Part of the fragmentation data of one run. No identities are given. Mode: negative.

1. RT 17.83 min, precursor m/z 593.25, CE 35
strong (>30%): 546.94
medium (5-30%): 207.09 304.15 450.77 524.94 545.94 547.89
weak (<5%): 524.19 533.89 545.01

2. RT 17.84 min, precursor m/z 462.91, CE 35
strong (>30%): 404.83
medium (5-30%): 160.90 218.85 394.76 403.88 405.91 414.97 415.82 416.89
weak (<5%): 220.98

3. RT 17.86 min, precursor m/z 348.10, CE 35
strong (>30%): 206.98 290.81 304.02
medium (5-30%): 278.97 305.10
weak (<5%): 208.00 280.92

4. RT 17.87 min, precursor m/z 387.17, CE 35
strong (>30%): 162.99
medium (5-30%): 164.01 341.01 347.83 369.06 370.07
weak (<5%): 224.97 293.09 328.85 349.79

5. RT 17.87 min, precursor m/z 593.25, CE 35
strong (>30%): 546.83
medium (5-30%): 206.94 305.14 450.86 524.74 525.82 534.03 547.46 548.08
weak (<5%): 304.07

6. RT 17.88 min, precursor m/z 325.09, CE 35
strong (>30%): 162.92
medium (5-30%): 118.94 163.87 266.82
weak (<5%): 279.00 280.90

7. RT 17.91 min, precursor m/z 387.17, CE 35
strong (>30%): 163.02 369.11
medium (5-30%): 164.11 225.17 341.01 347.93 370.16
weak (<5%): 293.04 318.71 341.94

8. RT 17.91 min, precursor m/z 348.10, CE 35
strong (>30%): 207.00 290.94 304.05
medium (5-30%): 208.09 278.84 305.07
weak (<5%): 185.07 281.02 302.97

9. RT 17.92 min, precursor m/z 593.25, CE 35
strong (>30%): 546.39 547.05
medium (5-30%): 207.08 304.12 305.00 450.82 524.74 526.86 534.07 547.98

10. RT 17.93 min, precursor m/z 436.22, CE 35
strong (>30%): 228.10 274.14 303.15 390.08 418.15
medium (5-30%): 366.84 368.84 389.17 390.89 419.31

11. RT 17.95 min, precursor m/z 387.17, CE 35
strong (>30%): 163.04
medium (5-30%): 164.07 292.98 341.06 347.87 369.11 370.17
weak (<5%): 225.05 318.98 348.84

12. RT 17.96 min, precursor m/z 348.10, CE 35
strong (>30%): 206.99 290.89 304.05
medium (5-30%): 278.96 305.11
weak (<5%): 185.00 208.13 280.98

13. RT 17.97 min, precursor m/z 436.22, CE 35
strong (>30%): 228.10 274.22 303.09 418.17
medium (5-30%): 159.08 229.18 366.78 390.01 390.89 419.18

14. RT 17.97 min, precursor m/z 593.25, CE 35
strong (>30%): 524.76 547.03
medium (5-30%): 206.97 303.94 305.06 451.04 525.81 533.93 546.00 547.99

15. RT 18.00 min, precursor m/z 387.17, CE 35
strong (>30%): 163.02
medium (5-30%): 164.03 293.12 340.94 369.03 370.12
weak (<5%): 118.93 225.19 318.96 348.01

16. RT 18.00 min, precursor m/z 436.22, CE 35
strong (>30%): 228.14 274.23 418.17
medium (5-30%): 159.08 229.25 303.12 366.72 390.14 391.12 419.19

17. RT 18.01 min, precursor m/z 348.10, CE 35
strong (>30%): 206.96 290.84 303.99
medium (5-30%): 278.89 305.07
weak (<5%): 185.08 208.07 280.99

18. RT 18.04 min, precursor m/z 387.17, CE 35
strong (>30%): 163.05
medium (5-30%): 164.05 293.07 341.01 347.99 369.01 370.24
weak (<5%): 318.95 328.90 344.03

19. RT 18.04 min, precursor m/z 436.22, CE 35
strong (>30%): 228.12 418.17
medium (5-30%): 274.06 275.10 303.09 368.87 388.99 390.12 391.05 419.18

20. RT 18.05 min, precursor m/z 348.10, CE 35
strong (>30%): 206.99 290.88 303.95
medium (5-30%): 278.86 305.10
weak (<5%): 185.06 208.06 280.92

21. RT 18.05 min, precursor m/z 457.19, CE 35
strong (>30%): 411.15
medium (5-30%): 387.19 409.13 410.10 412.18
weak (<5%): 388.21

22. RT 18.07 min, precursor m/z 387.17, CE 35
strong (>30%): 163.02
medium (5-30%): 164.10 292.93 340.97 369.02 370.16
weak (<5%): 225.02 318.89 344.12 347.85

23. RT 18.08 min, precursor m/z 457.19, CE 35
strong (>30%): 411.07
medium (5-30%): 387.15 409.15 412.05

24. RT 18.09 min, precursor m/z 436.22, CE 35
strong (>30%): 228.07 274.22 303.07 418.11 419.13
medium (5-30%): 366.82 368.91 388.89 390.12 391.10

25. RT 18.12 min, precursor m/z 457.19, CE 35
strong (>30%): 411.01
medium (5-30%): 409.10 411.99
weak (<5%): 387.17

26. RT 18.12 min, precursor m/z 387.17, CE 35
strong (>30%): 163.01
medium (5-30%): 164.02 340.95 347.87 369.08 370.17
weak (<5%): 209.19 225.10 293.01 328.89

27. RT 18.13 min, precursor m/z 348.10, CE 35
strong (>30%): 207.00 290.96 304.02
medium (5-30%): 207.99 278.84 304.97
weak (<5%): 185.01 280.95 303.04

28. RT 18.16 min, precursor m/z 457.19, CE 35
strong (>30%): 411.06
medium (5-30%): 387.17 409.16 412.02

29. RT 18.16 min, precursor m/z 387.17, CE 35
strong (>30%): 163.04
medium (5-30%): 164.14 340.99 369.08 370.10
weak (<5%): 112.92 225.04 318.87 342.05 347.82

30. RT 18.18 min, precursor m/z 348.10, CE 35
strong (>30%): 206.90 290.93 303.99
medium (5-30%): 208.04 278.80 304.99
weak (<5%): 185.05 280.87 313.17

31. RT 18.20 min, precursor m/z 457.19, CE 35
strong (>30%): 411.02
medium (5-30%): 409.11 412.00
weak (<5%): 387.09

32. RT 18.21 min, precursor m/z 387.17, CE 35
strong (>30%): 163.02 369.14
medium (5-30%): 164.09 224.88 341.00 370.07
weak (<5%): 119.03 143.10 318.91 347.91

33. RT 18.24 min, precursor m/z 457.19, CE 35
strong (>30%): 411.09
medium (5-30%): 412.13
weak (<5%): 409.13

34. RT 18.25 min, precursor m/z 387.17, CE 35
strong (>30%): 162.99
medium (5-30%): 164.09 225.09 341.04 369.14 370.22
weak (<5%): 207.06 218.07 328.87 347.87

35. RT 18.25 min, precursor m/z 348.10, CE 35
strong (>30%): 207.06 290.89 304.03
medium (5-30%): 208.11 278.91 305.05
weak (<5%): 280.96 303.08 313.15

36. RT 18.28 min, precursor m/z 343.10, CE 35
strong (>30%): 181.03
medium (5-30%): 137.04 180.39 181.99

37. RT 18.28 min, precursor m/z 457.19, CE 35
strong (>30%): 411.05
medium (5-30%): 409.06 410.21 412.09
weak (<5%): 387.09 388.11

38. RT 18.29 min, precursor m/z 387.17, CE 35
strong (>30%): 163.06
medium (5-30%): 164.03 225.11 340.97 342.17 369.08 370.08
weak (<5%): 218.02 328.87 347.78

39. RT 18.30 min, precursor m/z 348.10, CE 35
strong (>30%): 206.94 290.86 303.99
medium (5-30%): 208.06 278.86 305.08
weak (<5%): 184.95 280.91 302.90 313.11

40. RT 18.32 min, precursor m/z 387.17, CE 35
strong (>30%): 163.00
medium (5-30%): 163.95 225.09 341.01 347.81 369.12 370.05
weak (<5%): 143.10 207.01 328.86

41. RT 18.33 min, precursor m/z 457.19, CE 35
strong (>30%): 411.08
medium (5-30%): 387.14 388.06 409.07 410.21 412.11
weak (<5%): 389.06

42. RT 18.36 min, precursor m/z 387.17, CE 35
strong (>30%): 162.97
medium (5-30%): 164.17 225.08 340.98 347.90 369.05
weak (<5%): 112.94 318.71 344.04 370.07

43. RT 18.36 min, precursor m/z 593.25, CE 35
strong (>30%): 547.11
medium (5-30%): 524.70 548.14
weak (<5%): 206.92 304.07 450.97 534.02 545.09

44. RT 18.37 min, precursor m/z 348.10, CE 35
strong (>30%): 206.92 290.84 303.96
medium (5-30%): 278.85 304.94
weak (<5%): 208.06 280.88

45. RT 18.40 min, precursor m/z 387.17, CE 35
strong (>30%): 163.03
medium (5-30%): 164.11 224.91 340.90 369.16 370.27
weak (<5%): 207.09 319.07 347.89

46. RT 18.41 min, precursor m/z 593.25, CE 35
strong (>30%): 547.14
medium (5-30%): 524.89 548.10
weak (<5%): 207.15 304.13 450.94 534.05 546.16

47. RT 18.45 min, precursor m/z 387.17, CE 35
strong (>30%): 163.01
medium (5-30%): 164.16 225.08 340.97 347.92 369.19 370.16
weak (<5%): 224.04 341.98 344.02

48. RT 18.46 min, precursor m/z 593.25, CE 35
strong (>30%): 547.13
medium (5-30%): 524.68 548.19
weak (<5%): 207.12 304.18 450.91 533.93 544.90 545.85

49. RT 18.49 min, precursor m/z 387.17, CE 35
strong (>30%): 162.99
medium (5-30%): 164.07 340.98 347.95 369.01 370.30
weak (<5%): 223.97 318.87 344.02 349.35

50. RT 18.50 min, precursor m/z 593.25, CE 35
strong (>30%): 547.10
medium (5-30%): 206.99 304.01 450.95 524.77 534.00 546.12 548.09
weak (<5%): 450.02 526.77

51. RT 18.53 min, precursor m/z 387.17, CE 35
strong (>30%): 163.12 369.19
medium (5-30%): 164.12 341.07
weak (<5%): 225.10 318.79 328.87 347.78 349.94 370.07

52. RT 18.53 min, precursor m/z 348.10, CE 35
strong (>30%): 207.00 290.85 304.03
medium (5-30%): 208.08 278.85 305.06
weak (<5%): 320.83

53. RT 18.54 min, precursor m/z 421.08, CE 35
strong (>30%): 375.03
medium (5-30%): 376.07
weak (<5%): 352.89

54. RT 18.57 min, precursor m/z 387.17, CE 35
strong (>30%): 163.05
medium (5-30%): 164.19 225.07 341.11 347.88 369.22 370.19
weak (<5%): 142.87 318.72 343.66

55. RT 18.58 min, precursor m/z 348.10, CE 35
strong (>30%): 206.96 290.89 303.96
medium (5-30%): 207.99 278.95 305.07
weak (<5%): 185.11 280.94

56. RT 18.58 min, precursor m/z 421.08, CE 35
strong (>30%): 375.01
medium (5-30%): 375.99
weak (<5%): 352.83

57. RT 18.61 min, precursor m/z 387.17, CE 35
strong (>30%): 163.03
medium (5-30%): 164.07 341.01 369.09
weak (<5%): 112.96 209.02 225.15 318.86 347.95 370.12

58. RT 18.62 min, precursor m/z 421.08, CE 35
strong (>30%): 374.99
medium (5-30%): 375.98
weak (<5%): 352.80

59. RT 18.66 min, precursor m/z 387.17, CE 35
strong (>30%): 163.02
medium (5-30%): 164.10 225.11 340.97 369.05 370.19
weak (<5%): 318.79 342.88 344.02 347.91

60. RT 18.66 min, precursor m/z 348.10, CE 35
strong (>30%): 206.92 290.89 303.97
medium (5-30%): 208.01 278.82 305.10
weak (<5%): 280.93
